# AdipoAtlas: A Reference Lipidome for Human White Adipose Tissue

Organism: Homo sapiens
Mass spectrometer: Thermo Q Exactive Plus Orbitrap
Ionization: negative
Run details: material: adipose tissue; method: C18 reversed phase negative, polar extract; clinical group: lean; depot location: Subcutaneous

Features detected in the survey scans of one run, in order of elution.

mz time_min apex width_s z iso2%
581.525 17.84 5.2e4 10 1 -
596.525 17.84 4.2e4 10 - -
108.935 17.84 1.4e5 19 - -
805.617 17.87 3.6e4 3 - -
184.007 17.88 1.7e5 3 - -
822.565 17.88 1.2e5 14 1 -
768.554 17.88 9.4e4 16 1 -
146.961 17.88 8.2e4 7 - -
804.536 17.88 7.4e4 14 - -
745.556 17.88 4.6e4 5 - -
772.549 17.88 4.3e4 10 1 -
100.905 17.89 1.2e5 7 - -
184.007 17.94 1.5e5 7 - -
100.905 17.95 1.3e5 3 - -
171.066 17.97 6.1e4 470 - -
115.920 18.00 9.2e4 4 - -
226.966 18.00 7.1e4 5 - -
584.525 18.01 3.4e5 9 1 -
801.612 18.01 2.8e5 16 1 13
940.549 18.01 1.9e5 26 - -
880.606 18.01 1.6e5 14 1 16
725.531 18.01 1.3e5 12 1 -
775.549 18.01 5.8e4 15 - -
924.585 18.01 4.5e4 14 - -
844.562 18.01 3.7e4 10 1 -
134.865 18.02 6.6e5 19 - -
178.977 18.02 1.8e5 18 - -
862.534 18.02 3.8e4 11 1 37
690.507 18.02 3.5e4 15 1 -
790.560 18.03 4.2e4 11 1 -
132.868 18.04 1.1e6 4 - -
716.523 18.04 6.7e5 10 1 10
742.538 18.04 3.5e5 10 1 -
922.578 18.04 3.3e5 11 1 -
736.528 18.04 1.9e5 10 1 -
990.565 18.04 9.1e4 10 1 16
941.553 18.04 8.7e4 27 - -
784.510 18.04 6.5e4 9 1 -
788.543 18.04 6.3e4 14 - -
712.528 18.04 5.8e4 10 1 -
1008.537 18.04 4.9e4 15 1 -
840.612 18.04 3.8e4 13 - -
772.594 18.04 3.5e4 8 1 -
857.609 18.10 8.1e4 12 1 -
766.538 18.11 1.1e6 11 1 10
226.966 18.13 1.3e5 8 - -
834.526 18.15 1.1e5 11 - -
226.966 18.17 1.5e5 3 - -
628.551 18.18 8.3e4 11 1 -
835.529 18.18 6.5e4 9 1 -
853.643 18.19 3.8e4 22 - -
856.604 18.20 8.6e4 2 - -
902.513 18.20 4.4e4 10 - -
206.972 18.21 2.9e5 109 - -
596.525 18.22 5.6e4 10 - -
178.977 18.22 2.1e5 91 - -
898.578 18.25 6.7e5 17 1 15
1034.552 18.25 9.1e4 17 - -
820.562 18.25 7.6e4 17 1 -
793.578 18.25 7.2e4 19 - -
888.550 18.25 4.8e4 15 - -
960.548 18.25 4.7e4 18 - -
966.565 18.26 2.4e5 17 - -
792.575 18.29 1.6e5 16 - -
1028.536 18.29 3.8e4 18 - -
967.568 18.29 1.3e5 16 1 9
160.976 18.29 7.6e4 20 - -
134.865 18.30 6.7e5 13 - -
818.531 18.30 7.7e4 10 - -
750.543 18.31 5.4e5 11 1 11
743.542 18.31 2.3e5 12 - -
1102.540 18.31 4.6e4 19 - -
819.534 18.33 3.7e4 11 - -
1035.556 18.35 5.6e4 16 - -
742.538 18.37 5.0e5 12 - -
777.612 18.37 1.5e5 14 1 -
744.545 18.37 4.9e4 11 - -
774.543 18.38 2.4e5 11 1 -
629.480 18.38 1.3e5 10 1 -
160.976 18.38 1.0e5 6 - -
810.526 18.38 8.2e4 10 1 13
628.484 18.38 3.6e4 8 - -
840.612 18.40 4.5e4 10 1 -
842.531 18.40 4.0e4 12 - -
568.530 18.42 1.4e5 11 1 10
655.495 18.48 2.4e5 11 1 10
620.562 18.48 4.8e4 11 1 -
595.550 18.48 2.1e5 10 1 -
160.976 18.48 1.0e5 4 - -
239.059 18.48 7.7e4 9 - -
654.499 18.48 6.8e4 11 - -
313.078 18.48 5.8e4 8 1 -
584.517 18.48 4.6e4 10 1 40
594.546 18.51 5.3e5 10 - -
160.976 18.51 9.3e4 8 - -
857.610 18.54 2.9e5 17 - -
856.568 18.54 2.6e5 15 1 -
789.610 18.54 1.4e5 15 1 -
924.555 18.54 1.1e5 13 1 -
992.542 18.54 4.8e4 12 1 -
925.598 18.54 4.8e4 14 - -
816.603 18.54 4.1e4 12 - -
791.589 18.54 4.0e4 9 - -
858.613 18.58 8.2e4 16 1 -
974.570 18.58 3.4e4 15 - -
762.564 18.59 8.0e5 17 1 10
856.606 18.59 6.0e5 17 - -
838.596 18.59 4.2e5 16 1 -
818.591 18.59 2.1e5 19 1 -
830.552 18.59 1.3e5 17 - -
906.583 18.59 9.8e4 15 1 -
898.540 18.59 5.2e4 17 1 -
992.581 18.59 4.2e4 13 - -
858.574 18.59 4.1e4 11 - -
886.578 18.59 3.9e4 16 1 -
924.593 18.60 9.9e4 16 - -
1261.813 18.60 3.7e4 9 1 31
831.556 18.61 5.5e4 16 - -
134.865 18.64 9.5e5 10 - -
728.550 18.64 4.8e4 12 1 50
768.554 18.65 8.2e4 12 1 -
836.502 18.65 6.2e4 12 - -
674.512 18.65 4.7e4 11 - -
134.866 18.66 3.0e5 4 - -
134.865 18.67 8.0e5 5 - -
701.531 18.68 5.0e5 11 1 -
768.515 18.69 1.6e5 12 - -
682.514 18.69 6.2e4 13 - -
815.627 18.69 4.0e4 17 1 -
159.975 18.70 4.3e4 32 - -
681.511 18.72 1.9e5 12 - -
886.518 18.72 1.8e5 12 1 13
954.505 18.72 8.8e4 12 1 17
769.519 18.72 8.0e4 12 - -
707.526 18.72 7.4e4 12 1 -
680.515 18.72 4.6e4 12 - -
844.546 18.72 3.8e4 12 - -
948.488 18.72 3.8e4 8 - -
864.611 18.72 3.7e4 20 - -
818.531 18.73 5.2e5 11 1 14
776.559 18.73 2.4e5 12 1 -
816.611 18.73 1.3e5 14 - -
1022.493 18.73 4.7e4 10 1 -
880.501 18.73 4.2e4 10 1 -
160.976 18.74 9.7e4 8 - -
808.502 18.74 4.1e4 10 - -
1235.798 18.78 5.7e4 10 1 -
817.616 18.80 6.4e4 35 1 -
791.600 18.80 2.1e5 20 - -
790.597 18.83 4.3e5 19 - -
160.976 18.83 1.0e5 5 - -
792.603 18.84 5.7e4 17 - -
611.544 18.86 1.7e5 10 1 -
765.584 18.86 9.6e4 17 - -
858.583 18.86 7.8e4 17 - -
926.571 18.86 4.0e4 19 - -
859.587 18.88 4.0e4 20 - -
160.976 18.89 1.1e5 6 - -
316.947 18.91 6.7e5 15 - -
770.570 18.91 6.6e4 15 1 -
950.571 18.91 4.3e4 18 1 -
170.944 18.91 4.0e4 19 - -
814.596 18.92 5.0e5 19 1 14
610.541 18.92 4.2e5 10 - -
226.966 18.92 3.7e5 52 - -
764.581 18.92 1.8e5 19 - -
840.612 18.92 1.7e5 20 1 -
882.622 18.92 9.1e4 15 - -
882.584 18.92 9.1e4 18 1 -
582.880 18.92 7.6e4 19 - -
600.512 18.92 7.2e4 10 1 -
588.897 18.92 6.9e4 17 - -
300.902 18.92 5.0e4 22 - -
832.569 18.92 3.6e4 17 - -
332.921 18.92 3.6e4 24 - -
436.876 18.92 3.6e4 18 - -
650.867 18.92 3.5e4 17 - -
794.531 18.93 1.4e5 12 1 12
374.906 18.93 7.4e4 19 - -
862.518 18.93 6.6e4 11 - -
442.893 18.93 5.6e4 19 - -
240.928 18.93 4.7e4 21 - -
930.506 18.93 3.8e4 10 - -
402.884 18.93 3.5e4 21 - -
510.881 18.93 3.5e4 19 - -
726.544 18.93 8.5e5 11 1 10
308.916 18.93 4.6e4 18 - -
468.896 18.93 3.8e4 18 - -
908.599 18.93 3.5e4 18 1 -
248.960 18.94 1.0e6 41 - -
514.892 18.94 1.3e5 20 - -
368.889 18.94 5.8e4 21 - -
390.891 18.94 3.9e4 20 - -
452.922 18.95 2.2e5 20 - -
508.876 18.96 3.9e4 22 - -
238.931 18.97 1.3e5 22 - -
863.521 18.97 3.4e4 9 - -
306.919 18.98 1.4e5 21 - -
430.928 18.98 4.4e4 24 - -
316.947 18.99 7.5e5 15 - -
